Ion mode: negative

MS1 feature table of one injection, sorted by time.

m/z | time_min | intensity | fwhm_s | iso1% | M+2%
1045.308 | 1.83 | 3.6e1 | 5 | - | -
172.064 | 1.83 | 1.2e1 | 5 | - | -
120.995 | 1.84 | 9.1e0 | 3 | - | -
137.009 | 1.86 | 4.6e1 | 4 | - | -
352.014 | 1.86 | 3.8e1 | 4 | - | -
1207.377 | 1.86 | 2.3e1 | 6 | - | -
422.015 | 1.86 | 1.2e1 | 3 | - | -
309.118 | 1.88 | 2.2e1 | 4 | - | -
172.964 | 1.88 | 1.7e1 | 2 | - | -
111.011 | 1.88 | 8.1e0 | 10 | - | -
180.069 | 1.89 | 3.5e1 | 4 | - | -
614.139 | 1.89 | 3.3e1 | 3 | - | -
635.098 | 1.89 | 3.1e1 | 3 | - | -
762.036 | 1.89 | 2.2e1 | 3 | - | -
540.048 | 1.89 | 2.0e1 | 4 | - | -
651.097 | 1.89 | 1.8e1 | 5 | - | -
134.986 | 1.89 | 9.1e0 | 4 | - | -
972.179 | 1.89 | 8.1e0 | 5 | - | -
649.100 | 1.89 | 6.7e1 | 4 | - | -
709.106 | 1.89 | 4.2e1 | 3 | - | -
306.082 | 1.89 | 3.5e1 | 4 | - | -
117.020 | 1.89 | 1.4e1 | 4 | - | -
662.070 | 1.89 | 1.0e1 | 5 | - | -
164.895 | 1.89 | 7.6e0 | 3 | - | -
183.018 | 1.90 | 1.7e1 | 6 | - | -
1339.402 | 1.91 | 4.5e1 | 4 | - | -
520.076 | 1.93 | 2.6e1 | 7 | - | -
779.243 | 1.93 | 1.5e1 | 3 | - | -
620.010 | 1.93 | 1.4e1 | 4 | - | -
565.045 | 1.95 | 1.7e1 | 3 | - | -
103.924 | 1.95 | 1.3e1 | 8 | - | -
516.157 | 1.96 | 1.4e1 | 3 | - | -
130.088 | 1.97 | 2.6e1 | 3 | - | -
134.862 | 1.98 | 8.1e0 | 4 | - | -
146.941 | 1.99 | 1.1e1 | 4 | - | -
582.175 | 2.02 | 1.0e1 | 2 | - | -
114.057 | 2.03 | 1.5e1 | 4 | - | -
162.063 | 2.04 | 2.4e1 | 3 | - | -
306.080 | 2.04 | 1.5e1 | 7 | - | -
102.953 | 2.04 | 1.4e1 | 17 | - | -
133.053 | 2.05 | 3.3e1 | 3 | - | -
138.021 | 2.06 | 9.1e0 | 6 | - | -
145.933 | 2.06 | 9.0e0 | 6 | - | -
1191.385 | 2.08 | 2.7e1 | 5 | - | -
582.161 | 2.08 | 1.1e1 | 5 | - | -
620.023 | 2.10 | 1.7e1 | 4 | - | -
162.894 | 2.11 | 1.0e1 | 4 | - | -
1323.430 | 2.11 | 3.8e1 | 3 | - | -
183.017 | 2.11 | 1.2e1 | 3 | - | -
262.859 | 2.12 | 8.1e0 | 6 | - | -
520.082 | 2.13 | 2.6e1 | 3 | - | -
661.192 | 2.13 | 1.4e1 | 4 | - | -
137.012 | 2.14 | 5.2e1 | 55 | - | -
612.153 | 2.15 | 1.2e1 | 3 | - | -
329.090 | 2.17 | 1.4e1 | 2 | - | -
103.923 | 2.17 | 1.2e1 | 12 | - | -
116.933 | 2.18 | 1.8e1 | 13 | - | -
101.027 | 2.21 | 1.5e1 | 4 | - | -
303.073 | 2.22 | 6.1e1 | 4 | - | -
161.047 | 2.22 | 1.8e1 | 4 | - | -
629.174 | 2.24 | 2.5e1 | 3 | - | -
102.950 | 2.24 | 1.9e1 | 7 | - | -
162.991 | 2.25 | 1.0e1 | 4 | - | -
103.928 | 2.26 | 9.4e0 | 6 | - | -
414.006 | 2.27 | 2.0e1 | 5 | - | -
580.137 | 2.28 | 2.1e1 | 4 | - | -
333.078 | 2.28 | 1.2e1 | 4 | - | -
470.962 | 2.29 | 6.6e1 | 4 | - | -
643.122 | 2.29 | 4.2e1 | 3 | - | -
690.046 | 2.29 | 1.1e1 | 2 | - | -
134.987 | 2.29 | 7.1e0 | 4 | - | -
152.898 | 2.30 | 2.0e1 | 3 | - | -
178.983 | 2.30 | 9.1e0 | 4 | - | -
545.901 | 2.30 | 9.1e0 | 4 | - | -
909.170 | 2.31 | 7.0e1 | 3 | - | -
309.121 | 2.31 | 2.7e1 | 3 | - | -
611.138 | 2.31 | 2.7e1 | 15 | - | -
783.053 | 2.31 | 2.1e1 | 4 | - | -
146.935 | 2.31 | 1.0e1 | 6 | - | -
590.032 | 2.32 | 4.6e1 | 4 | - | -
401.025 | 2.32 | 1.3e1 | 6 | - | -
284.126 | 2.34 | 2.1e1 | 3 | - | -
532.129 | 2.34 | 7.6e0 | 4 | - | -
591.052 | 2.36 | 3.1e1 | 3 | - | -
348.095 | 2.37 | 2.9e1 | 4 | - | -
348.086 | 2.38 | 2.8e1 | 6 | - | -
103.921 | 2.38 | 1.2e1 | 6 | - | -
419.098 | 2.38 | 2.2e1 | 5 | - | -
466.072 | 2.39 | 4.1e1 | 2 | - | -
467.053 | 2.39 | 7.5e0 | 5 | - | -
180.068 | 2.40 | 4.0e1 | 4 | - | -
225.065 | 2.41 | 7.0e1 | 3 | - | -
180.071 | 2.41 | 4.1e1 | 5 | - | -
119.052 | 2.41 | 3.7e1 | 4 | - | -
486.038 | 2.41 | 2.7e1 | 4 | - | -
226.062 | 2.41 | 1.7e1 | 3 | - | -
367.075 | 2.42 | 4.8e1 | 3 | - | -
179.042 | 2.42 | 4.1e1 | 3 | - | -
263.993 | 2.43 | 1.7e1 | 3 | - | -
147.047 | 2.44 | 3.8e1 | 3 | - | -
